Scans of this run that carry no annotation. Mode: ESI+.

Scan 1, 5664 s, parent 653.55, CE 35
205.02: 21 | 265.31: 23 | 303.03: 34 | 323.40: 22 | 325.36: 21 |
327.23: 51 | 351.39: 25 | 383.30: 129 | 387.18: 47 | 389.15: 60 |
400.26: 20 | 401.25: 54 | 403.49: 24 | 406.86: 31 | 439.36: 53 |
537.39: 21 | 565.51: 28 | 599.39: 58 | 604.34: 34 | 607.30: 26 |
608.43: 22 | 635.51: 999

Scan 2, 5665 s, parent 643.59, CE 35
308.44: 128 | 319.39: 93 | 322.43: 115 | 327.32: 104 | 335.35: 742 |
336.39: 999 | 337.21: 526 | 338.48: 153 | 354.92: 88 | 371.33: 159 |
433.46: 215 | 468.88: 160 | 478.39: 130 | 542.09: 132 | 558.57: 105 |
560.60: 114 | 576.91: 141 | 595.00: 241 | 608.38: 103 | 621.14: 89 |
626.47: 825 | 627.30: 510

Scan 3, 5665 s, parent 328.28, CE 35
128.99: 30 | 143.02: 28 | 212.97: 20 | 214.10: 63 | 227.22: 23 |
228.15: 29 | 249.30: 20 | 250.28: 60 | 279.21: 22 | 282.07: 74 |
292.30: 38 | 310.18: 999

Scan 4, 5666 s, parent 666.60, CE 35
279.24: 142 | 283.47: 299 | 313.54: 144 | 377.39: 82 | 397.25: 155 |
407.10: 103 | 413.43: 94 | 431.41: 85 | 435.00: 88 | 444.22: 83 |
541.65: 147 | 543.71: 105 | 583.41: 208 | 601.51: 204 | 605.18: 137 |
608.54: 122 | 619.36: 140 | 621.98: 97 | 623.45: 105 | 632.94: 121 |
650.60: 999 | 651.66: 311

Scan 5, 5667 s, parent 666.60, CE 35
311.39: 99 | 389.34: 67 | 417.29: 61 | 439.59: 76 | 469.40: 71 |
471.43: 43 | 475.52: 68 | 490.54: 80 | 495.28: 56 | 497.13: 56 |
519.30: 49 | 523.41: 95 | 534.91: 50 | 579.42: 86 | 593.13: 56 |
611.01: 49 | 621.25: 147 | 623.43: 45 | 625.76: 96 | 631.52: 121 |
633.75: 116 | 649.50: 999

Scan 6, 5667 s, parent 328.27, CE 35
110.91: 21 | 128.94: 30 | 129.91: 29 | 143.93: 21 | 156.01: 21 |
214.06: 75 | 227.35: 30 | 228.10: 27 | 250.25: 89 | 282.20: 61 |
292.17: 53 | 296.98: 29 | 310.16: 999

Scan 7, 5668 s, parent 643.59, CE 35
208.85: 98 | 266.87: 105 | 268.93: 111 | 281.45: 84 | 308.17: 183 |
311.27: 115 | 335.42: 501 | 336.39: 999 | 337.51: 173 | 351.38: 112 |
371.10: 135 | 389.99: 104 | 445.53: 150 | 556.98: 92 | 569.16: 92 |
583.30: 133 | 598.35: 164 | 603.69: 109 | 609.07: 206 | 626.40: 365 |
627.29: 300 | 635.81: 102

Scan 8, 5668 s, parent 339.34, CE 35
110.82: 35 | 135.02: 43 | 136.96: 33 | 149.05: 48 | 156.97: 46 |
164.06: 49 | 177.15: 42 | 178.05: 32 | 199.25: 30 | 213.12: 36 |
227.19: 46 | 240.27: 32 | 241.20: 46 | 254.06: 31 | 255.28: 41 |
269.35: 35 | 283.21: 138 | 297.24: 32 | 303.20: 59 | 304.30: 695 |
321.21: 250 | 322.26: 999

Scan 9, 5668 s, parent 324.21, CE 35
211.95: 36 | 268.09: 999 | 306.22: 22

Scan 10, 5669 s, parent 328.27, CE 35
128.91: 36 | 130.00: 27 | 142.90: 33 | 144.05: 29 | 200.11: 24 |
213.01: 34 | 214.07: 53 | 228.13: 50 | 249.12: 21 | 250.19: 70 |
282.26: 57 | 292.11: 46 | 310.20: 999 | 328.13: 32

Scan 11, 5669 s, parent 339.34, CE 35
122.93: 41 | 135.04: 53 | 136.00: 32 | 136.93: 30 | 149.01: 47 |
149.99: 39 | 164.14: 39 | 170.03: 33 | 185.17: 30 | 199.17: 30 |
212.16: 37 | 227.13: 35 | 240.33: 30 | 241.27: 42 | 255.10: 77 |
269.28: 34 | 283.23: 98 | 297.26: 44 | 303.28: 75 | 304.31: 708 |
321.27: 336 | 322.27: 999

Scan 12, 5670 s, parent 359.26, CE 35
134.90: 21 | 165.08: 22 | 227.20: 23 | 233.21: 57 | 247.29: 42 |
251.23: 326 | 265.27: 171 | 315.44: 32 | 323.20: 49 | 327.64: 42 |
341.24: 999

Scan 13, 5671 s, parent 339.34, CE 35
121.10: 38 | 134.98: 60 | 135.88: 30 | 136.93: 37 | 149.02: 53 |
157.06: 35 | 163.11: 41 | 171.09: 40 | 178.07: 32 | 199.23: 33 |
213.15: 32 | 221.80: 31 | 227.20: 46 | 241.18: 45 | 255.23: 55 |
269.25: 67 | 283.13: 98 | 297.41: 33 | 303.27: 96 | 304.38: 634 |
321.14: 336 | 322.29: 999

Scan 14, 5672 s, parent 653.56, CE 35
201.05: 27 | 214.94: 30 | 219.12: 35 | 265.17: 27 | 303.38: 27 |
323.22: 24 | 350.61: 21 | 383.36: 104 | 384.12: 22 | 387.57: 29 |
389.34: 77 | 401.19: 77 | 403.28: 28 | 406.82: 25 | 439.48: 23 |
443.39: 27 | 599.44: 42 | 617.12: 29 | 635.46: 999

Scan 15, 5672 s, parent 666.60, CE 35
312.26: 163 | 336.50: 304 | 353.50: 258 | 361.17: 221 | 370.89: 150 |
387.46: 116 | 401.43: 294 | 406.61: 114 | 417.50: 232 | 535.12: 416 |
536.76: 139 | 574.79: 186 | 601.15: 306 | 619.49: 161 | 623.34: 310 |
624.10: 200 | 625.39: 178 | 627.52: 127 | 633.27: 245 | 650.48: 999 |
651.41: 189 | 654.19: 216

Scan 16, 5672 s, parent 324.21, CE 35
212.07: 40 | 268.13: 999 | 306.14: 24

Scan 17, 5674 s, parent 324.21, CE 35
212.06: 35 | 268.12: 999 | 306.21: 37

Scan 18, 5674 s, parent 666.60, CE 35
311.59: 135 | 312.98: 176 | 388.11: 133 | 497.35: 148 | 527.14: 112 |
529.29: 200 | 565.17: 216 | 573.21: 115 | 583.35: 173 | 594.60: 138 |
601.31: 199 | 608.96: 183 | 618.58: 157 | 619.55: 191 | 627.62: 236 |
631.96: 122 | 633.72: 224 | 636.21: 237 | 637.35: 224 | 649.94: 235 |
650.73: 999 | 651.71: 616

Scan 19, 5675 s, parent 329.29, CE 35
109.02: 21 | 173.09: 20 | 185.06: 21 | 201.07: 22 | 214.39: 27 |
215.16: 46 | 228.95: 38 | 250.78: 50 | 252.94: 49 | 255.15: 26 |
269.27: 21 | 283.29: 68 | 287.97: 37 | 293.20: 49 | 297.09: 29 |
309.39: 22 | 311.22: 999

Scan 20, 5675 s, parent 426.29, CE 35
123.09: 68 | 134.96: 100 | 163.16: 64 | 231.42: 74 | 243.34: 115 |
287.40: 107 | 295.00: 159 | 300.94: 105 | 305.44: 60 | 313.96: 147 |
318.26: 109 | 328.28: 80 | 332.06: 107 | 355.03: 64 | 362.19: 102 |
369.08: 65 | 370.16: 194 | 380.19: 119 | 390.20: 71 | 395.26: 66 |
407.88: 892 | 408.58: 999

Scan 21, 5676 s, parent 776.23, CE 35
248.95: 121 | 251.29: 120 | 281.14: 444 | 296.77: 107 | 341.09: 269 |
355.23: 123 | 370.91: 172 | 428.99: 622 | 444.83: 248 | 502.18: 168 |
503.05: 331 | 508.29: 162 | 519.21: 194 | 545.70: 94 | 552.51: 136 |
587.44: 180 | 636.20: 86 | 701.21: 87 | 739.62: 288 | 740.55: 999 |
757.40: 561 | 759.53: 123

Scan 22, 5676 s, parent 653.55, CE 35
215.12: 23 | 218.94: 45 | 265.24: 49 | 323.17: 37 | 341.27: 24 |
355.37: 34 | 371.17: 42 | 383.38: 41 | 389.37: 65 | 401.42: 38 |
403.32: 54 | 425.53: 26 | 505.66: 25 | 635.43: 999 | 636.61: 25

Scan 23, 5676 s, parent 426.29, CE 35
144.94: 116 | 170.47: 99 | 281.34: 136 | 293.81: 94 | 309.63: 109 |
313.95: 172 | 339.24: 210 | 354.23: 134 | 356.73: 118 | 363.17: 158 |
371.65: 93 | 377.18: 164 | 380.39: 252 | 381.26: 102 | 382.07: 197 |
390.11: 154 | 395.11: 337 | 403.91: 145 | 406.68: 341 | 407.72: 170 |
408.32: 999 | 409.30: 233

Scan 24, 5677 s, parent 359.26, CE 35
121.03: 50 | 149.10: 38 | 150.84: 52 | 164.98: 34 | 204.79: 23 |
207.07: 25 | 228.28: 26 | 233.29: 24 | 247.12: 32 | 251.22: 357 |
265.17: 129 | 299.01: 24 | 315.35: 21 | 317.23: 40 | 341.28: 999 |
344.09: 26

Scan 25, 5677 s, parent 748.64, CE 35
434.98: 161 | 448.15: 234 | 450.06: 360 | 475.42: 251 | 481.79: 396 |
565.23: 162 | 593.40: 215 | 610.94: 212 | 627.78: 129 | 631.72: 290 |
665.78: 133 | 688.58: 260 | 692.74: 155 | 703.47: 142 | 704.39: 149 |
707.17: 162 | 713.63: 304 | 717.59: 182 | 720.64: 155 | 728.55: 228 |
730.69: 999 | 748.66: 265

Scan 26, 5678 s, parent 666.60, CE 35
309.49: 349 | 311.40: 999 | 313.14: 516 | 314.73: 290 | 325.07: 325 |
354.41: 365 | 469.22: 517 | 560.19: 313 | 592.68: 357 | 602.96: 659 |
604.06: 280 | 607.31: 258 | 610.44: 268 | 613.68: 268 | 617.33: 911 |
628.47: 610 | 634.71: 954 | 635.60: 832 | 642.23: 268 | 647.77: 667 |
648.49: 728 | 649.73: 840

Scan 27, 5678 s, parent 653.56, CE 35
200.92: 26 | 265.11: 28 | 323.31: 22 | 369.25: 41 | 383.24: 134 |
389.37: 76 | 391.40: 28 | 401.29: 56 | 403.50: 26 | 406.86: 25 |
433.52: 20 | 439.37: 60 | 443.59: 38 | 604.57: 23 | 607.07: 33 |
617.51: 23 | 619.04: 28 | 623.75: 23 | 635.51: 999

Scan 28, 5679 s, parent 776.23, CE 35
266.90: 175 | 281.15: 647 | 297.04: 74 | 341.04: 166 | 355.14: 117 |
370.96: 178 | 388.86: 118 | 438.13: 84 | 445.12: 158 | 471.47: 70 |
502.99: 391 | 544.59: 110 | 575.42: 75 | 629.21: 118 | 673.82: 92 |
718.40: 109 | 729.49: 112 | 740.36: 999 | 757.67: 408 | 758.97: 317 |
767.73: 69 | 775.84: 523

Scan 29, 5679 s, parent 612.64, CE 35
202.76: 85 | 291.18: 101 | 305.36: 999 | 307.29: 164 | 308.41: 145 |
325.25: 159 | 326.08: 84 | 351.26: 103 | 372.84: 184 | 482.08: 116 |
491.05: 113 | 512.47: 74 | 527.39: 113 | 553.27: 132 | 559.06: 97 |
563.46: 347 | 571.17: 131 | 576.59: 287 | 577.20: 75 | 581.26: 94 |
594.48: 847 | 595.31: 432

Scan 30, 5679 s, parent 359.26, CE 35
120.99: 23 | 123.07: 22 | 132.84: 32 | 135.14: 21 | 136.86: 24 |
176.93: 20 | 213.06: 22 | 233.36: 52 | 247.26: 79 | 251.19: 334 |
265.17: 173 | 269.09: 28 | 285.13: 28 | 303.11: 27 | 313.20: 27 |
323.37: 29 | 340.16: 21 | 341.23: 999

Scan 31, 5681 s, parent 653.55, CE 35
186.82: 24 | 201.03: 48 | 214.99: 20 | 265.35: 25 | 323.23: 58 |
371.28: 32 | 383.32: 96 | 389.22: 37 | 401.19: 57 | 406.67: 32 |
431.12: 20 | 443.41: 44 | 467.45: 21 | 599.63: 37 | 607.13: 24 |
617.36: 22 | 634.91: 121 | 635.60: 999 | 653.16: 23

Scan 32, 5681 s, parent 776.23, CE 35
250.98: 74 | 252.96: 69 | 281.04: 520 | 321.15: 81 | 341.14: 232 |
355.24: 69 | 367.22: 93 | 371.10: 180 | 428.99: 486 | 445.09: 197 |
481.32: 85 | 502.97: 287 | 519.20: 74 | 586.99: 96 | 689.34: 164 |
708.51: 111 | 713.38: 78 | 729.59: 157 | 739.51: 160 | 740.48: 999 |
757.51: 206 | 758.58: 201

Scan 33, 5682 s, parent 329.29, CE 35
96.90: 30 | 130.90: 24 | 143.03: 34 | 146.93: 23 | 164.92: 25 |
199.09: 26 | 200.88: 37 | 215.09: 24 | 216.95: 24 | 227.19: 26 |
229.33: 25 | 249.15: 29 | 250.52: 26 | 251.20: 39 | 252.88: 60 |
283.24: 54 | 287.77: 38 | 297.15: 40 | 301.23: 27 | 309.20: 27 |
311.25: 999 | 329.40: 24

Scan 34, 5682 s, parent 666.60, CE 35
283.02: 159 | 284.54: 260 | 311.43: 599 | 379.97: 217 | 402.63: 145 |
417.14: 298 | 543.34: 171 | 564.37: 171 | 583.58: 467 | 585.58: 115 |
592.50: 123 | 599.67: 132 | 617.19: 235 | 620.88: 609 | 621.63: 145 |
622.39: 152 | 625.28: 260 | 630.47: 191 | 634.85: 653 | 635.64: 140 |
648.43: 999 | 649.43: 407

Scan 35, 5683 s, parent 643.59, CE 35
224.12: 29 | 263.14: 41 | 307.12: 34 | 335.37: 999 | 336.49: 424 |
371.84: 176 | 379.96: 52 | 388.95: 39 | 439.19: 39 | 445.66: 38 |
475.18: 28 | 541.16: 54 | 557.43: 29 | 565.41: 81 | 571.89: 37 |
590.20: 34 | 599.14: 30 | 607.67: 62 | 612.29: 30 | 625.49: 395 |
626.27: 33 | 643.85: 46

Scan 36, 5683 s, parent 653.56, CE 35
247.17: 23 | 265.33: 44 | 313.10: 20 | 383.29: 55 | 387.11: 22 |
389.29: 52 | 401.35: 71 | 403.27: 37 | 406.95: 28 | 523.61: 40 |
525.69: 29 | 599.81: 35 | 635.50: 999

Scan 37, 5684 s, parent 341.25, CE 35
123.01: 21 | 137.08: 37 | 307.25: 62 | 325.21: 999

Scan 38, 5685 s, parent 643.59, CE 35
294.03: 34 | 303.30: 23 | 308.38: 27 | 323.93: 21 | 335.41: 999 |
336.47: 315 | 337.42: 28 | 345.35: 29 | 371.28: 23 | 410.98: 21 |
415.46: 26 | 446.02: 24 | 466.30: 24 | 469.55: 27 | 580.38: 41 |
583.52: 74 | 597.16: 52 | 625.45: 151 | 626.18: 43

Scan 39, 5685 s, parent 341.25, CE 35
106.98: 27 | 120.94: 42 | 135.00: 77 | 142.87: 47 | 149.06: 35 |
159.03: 75 | 169.02: 34 | 172.91: 99 | 183.00: 28 | 186.93: 24 |
245.07: 33 | 247.25: 72 | 295.12: 25 | 299.18: 33 | 305.24: 83 |
313.35: 23 | 323.21: 999

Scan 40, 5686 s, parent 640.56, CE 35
205.07: 88 | 283.35: 91 | 306.36: 82 | 333.37: 495 | 334.63: 95 |
335.33: 288 | 371.50: 88 | 387.19: 465 | 388.44: 327 | 389.32: 290 |
390.27: 235 | 407.19: 263 | 408.23: 94 | 412.58: 106 | 570.94: 108 |
573.47: 101 | 583.23: 85 | 591.38: 124 | 595.26: 82 | 612.67: 229 |
621.51: 382 | 622.39: 999

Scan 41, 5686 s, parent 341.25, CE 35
111.06: 23 | 123.06: 23 | 160.91: 24 | 247.13: 34 | 273.19: 28 |
307.23: 56 | 325.18: 999

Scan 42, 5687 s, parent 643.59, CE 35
221.15: 25 | 305.96: 53 | 308.17: 48 | 309.32: 46 | 323.16: 24 |
334.26: 48 | 335.45: 999 | 336.53: 374 | 337.47: 36 | 381.32: 22 |
405.35: 29 | 446.01: 84 | 555.25: 30 | 596.99: 22 | 607.31: 57 |
608.35: 20 | 610.38: 24 | 625.04: 33 | 625.71: 144 | 626.38: 40

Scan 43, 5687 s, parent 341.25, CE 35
106.97: 31 | 108.98: 38 | 120.90: 53 | 135.01: 60 | 143.02: 36 |
148.97: 24 | 158.92: 50 | 169.11: 28 | 173.02: 127 | 183.10: 21 |
245.27: 27 | 247.23: 62 | 295.12: 24 | 299.11: 34 | 305.21: 81 |
323.21: 999

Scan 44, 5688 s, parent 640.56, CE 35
283.08: 138 | 303.26: 74 | 323.43: 92 | 333.31: 218 | 335.47: 410 |
359.20: 96 | 370.31: 130 | 371.23: 78 | 372.15: 149 | 387.00: 99 |
389.25: 381 | 390.29: 233 | 407.27: 157 | 407.91: 109 | 513.05: 89 |
597.78: 67 | 598.80: 68 | 611.55: 84 | 612.54: 172 | 621.36: 152 |
622.36: 999 | 623.36: 139

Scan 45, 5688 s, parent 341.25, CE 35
109.03: 30 | 122.98: 50 | 160.83: 27 | 173.98: 22 | 249.29: 37 |
301.95: 23 | 307.14: 60 | 325.19: 999

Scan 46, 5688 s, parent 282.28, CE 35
94.92: 53 | 96.90: 44 | 108.99: 36 | 113.93: 37 | 121.06: 74 |
128.01: 49 | 135.02: 57 | 141.89: 55 | 148.92: 72 | 151.00: 34 |
156.04: 51 | 163.16: 61 | 164.89: 37 | 170.09: 50 | 177.14: 78 |
191.12: 67 | 198.08: 67 | 212.26: 37 | 247.18: 970 | 264.33: 136 |
265.30: 999 | 267.08: 39

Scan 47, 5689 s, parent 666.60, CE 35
249.12: 138 | 311.34: 290 | 323.04: 131 | 327.23: 119 | 361.11: 117 |
365.48: 106 | 385.02: 125 | 415.29: 202 | 435.39: 109 | 451.16: 111 |
493.51: 171 | 519.36: 124 | 588.07: 109 | 596.62: 148 | 599.75: 114 |
603.23: 148 | 607.29: 117 | 620.89: 264 | 630.74: 112 | 631.44: 109 |
649.44: 999 | 650.45: 294

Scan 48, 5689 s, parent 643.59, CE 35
279.19: 126 | 308.33: 137 | 335.41: 723 | 336.36: 999 | 337.47: 529 |
369.73: 175 | 473.05: 136 | 491.21: 193 | 531.16: 99 | 535.52: 98 |
577.29: 235 | 582.10: 136 | 583.94: 308 | 585.07: 99 | 586.92: 177 |
589.41: 137 | 590.72: 140 | 595.01: 127 | 608.13: 317 | 626.09: 318 |
626.73: 995 | 627.42: 329

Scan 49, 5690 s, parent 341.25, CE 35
106.95: 22 | 109.01: 23 | 120.94: 38 | 134.97: 54 | 143.03: 44 |
148.93: 27 | 158.98: 40 | 169.04: 44 | 172.96: 132 | 183.13: 26 |
186.93: 26 | 245.21: 45 | 247.21: 100 | 283.10: 29 | 295.31: 25 |
299.15: 39 | 305.31: 68 | 323.28: 999

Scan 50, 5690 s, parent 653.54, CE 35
201.00: 23 | 215.11: 27 | 247.42: 24 | 265.12: 31 | 313.82: 27 |
323.18: 22 | 324.34: 22 | 355.32: 36 | 359.20: 28 | 371.24: 29 |
373.12: 32 | 383.36: 142 | 387.13: 29 | 389.28: 98 | 401.12: 55 |
403.26: 61 | 406.94: 39 | 439.34: 29 | 443.46: 45 | 617.31: 43 |
635.42: 999 | 636.43: 25

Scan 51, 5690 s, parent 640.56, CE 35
333.37: 483 | 334.50: 86 | 335.59: 188 | 365.40: 76 | 369.32: 130 |
371.21: 111 | 372.45: 105 | 387.03: 107 | 388.09: 75 | 389.32: 237 |
390.33: 265 | 407.08: 115 | 407.97: 104 | 426.31: 74 | 505.30: 75 |
526.05: 103 | 559.19: 119 | 581.20: 76 | 591.57: 81 | 612.18: 173 |
622.46: 999 | 623.53: 79

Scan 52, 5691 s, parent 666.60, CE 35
225.19: 90 | 310.46: 108 | 311.40: 268 | 336.61: 104 | 343.18: 62 |
359.50: 142 | 391.70: 65 | 403.50: 66 | 432.99: 57 | 509.26: 86 |
535.67: 90 | 546.03: 60 | 551.32: 85 | 579.69: 76 | 600.59: 55 |
618.64: 83 | 621.49: 85 | 623.30: 97 | 626.02: 68 | 636.27: 77 |
649.26: 999 | 649.91: 177

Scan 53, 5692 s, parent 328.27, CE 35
128.87: 29 | 143.02: 25 | 144.06: 32 | 200.03: 23 | 212.98: 31 |
214.07: 59 | 228.21: 38 | 249.35: 40 | 250.22: 70 | 282.27: 110 |
292.16: 44 | 297.17: 28 | 310.19: 999

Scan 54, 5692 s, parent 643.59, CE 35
281.53: 141 | 308.39: 103 | 310.33: 99 | 323.18: 106 | 328.89: 152 |
335.37: 944 | 336.40: 999 | 337.33: 190 | 471.64: 108 | 483.24: 207 |
502.60: 137 | 549.24: 173 | 554.02: 102 | 556.32: 117 | 558.95: 134 |
576.96: 248 | 595.27: 164 | 602.70: 201 | 608.23: 123 | 609.07: 221 |
626.26: 517 | 627.10: 241

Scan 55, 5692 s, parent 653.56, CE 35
210.98: 21 | 311.18: 25 | 323.35: 20 | 345.07: 30 | 355.26: 25 |
371.17: 34 | 383.28: 87 | 401.38: 33 | 403.24: 25 | 406.68: 21 |
439.24: 26 | 471.33: 25 | 599.41: 21 | 611.77: 22 | 635.52: 999 |
636.64: 22

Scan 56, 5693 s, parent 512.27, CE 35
231.35: 166 | 252.30: 129 | 283.01: 135 | 372.45: 130 | 384.54: 240 |
410.92: 129 | 418.61: 202 | 419.47: 128 | 421.11: 139 | 428.75: 204 |
440.19: 193 | 450.78: 179 | 460.94: 207 | 463.30: 308 | 466.18: 243 |
467.15: 155 | 476.55: 233 | 480.99: 999 | 491.72: 142 | 493.74: 571 |
494.55: 838 | 495.44: 805

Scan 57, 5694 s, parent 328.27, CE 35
128.89: 28 | 129.83: 21 | 143.97: 29 | 200.05: 24 | 214.04: 56 |
228.16: 54 | 249.15: 26 | 250.22: 62 | 282.35: 76 | 292.15: 32 |
297.09: 32 | 300.25: 21 | 310.16: 999 | 328.16: 25

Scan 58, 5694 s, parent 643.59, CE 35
222.89: 137 | 277.15: 95 | 309.43: 181 | 335.55: 999 | 336.34: 763 |
337.44: 172 | 371.17: 110 | 383.28: 106 | 391.74: 113 | 425.34: 105 |
462.42: 115 | 469.22: 153 | 508.39: 145 | 523.33: 102 | 557.35: 99 |
584.40: 146 | 595.06: 320 | 598.89: 202 | 609.26: 176 | 613.05: 136 |
626.42: 356 | 627.05: 202

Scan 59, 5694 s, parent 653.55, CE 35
265.29: 32 | 369.38: 21 | 383.24: 71 | 385.20: 29 | 387.18: 23 |
389.29: 92 | 401.20: 46 | 403.20: 79 | 406.76: 38 | 471.49: 29 |
479.60: 25 | 609.33: 27 | 617.34: 35 | 634.90: 131 | 635.56: 999

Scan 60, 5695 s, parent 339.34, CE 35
128.03: 28 | 135.04: 31 | 142.09: 41 | 149.05: 39 | 163.12: 36 |
176.95: 35 | 178.18: 34 | 184.11: 30 | 212.12: 29 | 220.23: 34 |
223.07: 32 | 227.23: 40 | 241.11: 58 | 254.32: 30 | 255.27: 68 |
269.22: 59 | 283.02: 65 | 297.26: 37 | 303.29: 81 | 304.31: 709 |
321.17: 421 | 322.30: 999

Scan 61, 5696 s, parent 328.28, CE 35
96.96: 26 | 130.00: 33 | 213.02: 28 | 214.09: 72 | 228.11: 38 |
250.24: 77 | 282.23: 77 | 292.26: 43 | 297.11: 21 | 300.30: 22 |
310.19: 999 | 328.14: 23

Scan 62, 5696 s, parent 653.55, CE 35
201.02: 56 | 205.02: 30 | 232.97: 31 | 265.30: 36 | 341.34: 30 |
371.34: 24 | 383.17: 102 | 384.89: 24 | 387.23: 47 | 389.29: 64 |
401.18: 94 | 403.14: 35 | 406.71: 34 | 430.05: 21 | 439.30: 27 |
443.40: 24 | 635.46: 999

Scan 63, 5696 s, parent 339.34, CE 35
108.91: 56 | 111.08: 37 | 120.75: 36 | 128.00: 36 | 128.88: 32 |
135.00: 56 | 156.99: 46 | 164.16: 37 | 178.12: 47 | 206.30: 38 |
213.17: 67 | 241.28: 62 | 245.18: 39 | 251.19: 32 | 255.14: 65 |
269.17: 54 | 281.01: 46 | 283.23: 81 | 303.40: 96 | 304.32: 757 |
321.17: 388 | 322.23: 999

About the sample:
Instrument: LTQ-FT (Thermo Fisher Scientific)
Run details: a blank or control run
Project: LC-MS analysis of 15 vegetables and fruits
